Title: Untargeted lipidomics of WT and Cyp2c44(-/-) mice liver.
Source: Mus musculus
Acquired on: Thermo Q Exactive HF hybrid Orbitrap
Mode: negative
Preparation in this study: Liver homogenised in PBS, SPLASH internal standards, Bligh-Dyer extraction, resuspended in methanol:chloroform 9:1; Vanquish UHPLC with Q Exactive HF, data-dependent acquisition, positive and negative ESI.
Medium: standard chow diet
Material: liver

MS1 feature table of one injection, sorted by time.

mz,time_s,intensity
206.6409,494,6.4e5
795.5231,494,4.5e5
206.6472,494,4.2e5
623.5611,494,3.5e5
903.5975,494,2.7e5
1545.0716,494,2.6e5
405.3012,494,2.4e5
677.6074,494,2.3e5
686.4770,494,2.3e5
724.4974,494,1.7e5
735.6522,494,1.4e5
691.6617,494,1.3e5
619.5669,495,1.5e6
796.5144,495,1.3e6
822.5306,495,1.2e6
814.5552,495,1.1e6
719.4877,495,7.6e5
621.5825,495,7.3e5
866.5932,495,6.9e5
718.4816,495,6.2e5
895.5407,495,5.3e5
439.4159,495,4.7e5
663.5943,495,4.0e5
637.5769,495,3.8e5
865.5817,495,2.4e5
716.5222,495,1.4e5
820.5533,495,1.3e5
773.5348,496,8.7e5
850.4111,496,3.0e5
1589.0648,496,2.5e5
219.1446,496,1.7e5
1555.0604,496,1.2e5
850.6379,498,6.0e5
850.6859,498,3.5e5
212.6412,500,9.7e5
1542.0542,500,7.9e5
1568.0704,500,7.6e5
820.5147,500,6.3e5
212.6478,500,6.1e5
840.5332,500,5.9e5
